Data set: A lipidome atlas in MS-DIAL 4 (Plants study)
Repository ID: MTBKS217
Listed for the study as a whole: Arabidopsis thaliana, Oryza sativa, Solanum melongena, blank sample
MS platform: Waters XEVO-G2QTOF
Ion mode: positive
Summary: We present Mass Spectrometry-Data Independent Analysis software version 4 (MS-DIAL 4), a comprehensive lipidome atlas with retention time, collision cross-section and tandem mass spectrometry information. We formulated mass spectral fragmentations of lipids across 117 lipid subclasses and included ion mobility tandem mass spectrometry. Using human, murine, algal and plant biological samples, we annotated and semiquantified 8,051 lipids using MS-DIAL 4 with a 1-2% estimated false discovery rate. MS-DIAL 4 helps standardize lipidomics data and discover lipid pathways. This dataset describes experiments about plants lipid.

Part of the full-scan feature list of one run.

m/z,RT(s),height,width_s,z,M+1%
623.383,166,2.8e2,7,-,-
786.477,167,1.5e3,4,-,-
826.550,167,7.9e2,13,-,-
627.458,167,3.2e2,11,-,-
797.528,168,2.0e3,4,-,-
188.960,168,1.4e3,58,-,-
793.523,168,5.8e2,6,-,-
421.293,168,5.2e2,5,-,-
803.475,168,3.2e2,6,-,-
509.355,168,3.0e2,7,-,-
1168.970,169,2.4e3,4,3,187
151.101,169,4.1e2,21,-,-
440.786,170,1.8e3,4,-,-
852.578,170,1.0e3,5,-,-
660.478,170,7.0e2,8,-,-
858.553,170,5.9e2,7,-,-
832.522,170,4.1e2,10,-,-
114.096,170,2.9e2,14,-,-
410.775,172,9.8e2,9,-,-
1078.229,172,7.1e2,8,-,-
842.564,172,6.0e2,4,-,-
1077.571,173,1.4e3,5,-,-
171.150,173,9.9e2,15,-,-
1165.304,173,8.7e2,10,3,116
788.507,173,8.6e2,7,-,-
601.531,173,5.8e2,6,-,-
251.184,173,5.3e2,9,-,-
748.515,173,3.9e2,11,-,-
818.546,174,2.6e3,7,-,-
782.530,174,1.7e3,9,-,-
491.350,174,1.7e3,6,-,-
419.765,174,1.3e3,6,-,-
1164.964,174,1.1e3,19,-,-
601.241,174,8.9e2,9,-,-
846.559,174,4.6e2,12,-,-
800.562,174,3.4e2,6,-,-
820.543,175,2.7e3,6,-,-
601.326,175,2.4e3,6,-,-
412.775,175,2.4e3,7,-,-
601.287,175,1.5e3,13,-,-
840.534,175,1.3e3,5,-,-
795.524,175,1.2e3,9,-,-
149.935,175,9.2e2,11,-,-
421.275,175,8.3e2,6,-,-
129.104,175,5.1e2,15,-,-
1164.299,175,5.0e2,8,-,-
759.473,175,4.6e2,7,-,-
842.536,175,3.9e2,8,-,-
783.522,176,8.4e2,13,-,-
866.576,176,7.7e2,16,-,-
221.153,176,6.5e2,10,-,-
171.135,176,3.9e2,8,-,-
827.570,178,3.2e2,9,-,-
787.516,178,3.0e2,15,-,-
1067.893,179,2.0e3,4,-,-
629.451,179,1.1e3,16,1,49
659.480,179,8.6e2,6,-,-
882.600,179,7.4e2,8,-,-
836.581,179,7.0e2,8,-,-
607.424,179,5.1e2,5,-,-
197.003,179,3.2e2,22,-,-
381.296,180,2.6e3,3,-,-
341.305,180,1.9e3,5,-,-
798.556,180,1.5e3,9,1,53
441.372,180,1.5e3,5,-,-
830.502,180,1.3e3,4,-,-
811.496,180,1.1e3,3,-,-
820.554,180,1.0e3,13,-,-
442.373,180,7.4e2,2,-,-
199.173,180,3.5e2,9,-,-
361.246,180,3.0e2,7,-,-
830.525,181,6.7e2,6,-,-
643.460,181,2.9e2,8,-,-
441.795,181,2.3e3,7,-,-
794.527,181,2.1e3,10,-,-
578.438,181,1.9e3,3,-,-
611.463,181,1.9e3,8,1,60
781.530,181,1.7e3,4,-,-
358.367,181,1.3e3,8,-,-
789.520,181,1.3e3,3,-,-
774.506,181,1.2e3,6,-,-
413.347,181,1.1e3,3,-,-
271.278,181,4.7e2,18,-,-
623.404,181,4.0e2,18,-,-
867.584,181,4.0e2,6,-,-
883.582,181,3.4e2,11,-,-
442.798,182,2.3e3,9,-,-
427.383,182,1.2e3,11,-,-
854.586,182,1.2e3,4,-,-
342.350,182,1.2e3,3,-,-
884.598,182,9.4e2,5,-,-
323.330,182,4.8e2,4,-,-
601.348,183,1.8e3,7,-,-
840.525,183,1.3e3,4,-,-
835.554,183,4.0e2,9,-,-
420.775,185,2.5e3,9,-,-
843.549,185,1.2e3,5,-,-
491.348,185,7.2e2,7,-,-
121.125,185,4.8e2,17,-,-
772.547,187,2.4e3,9,1,52
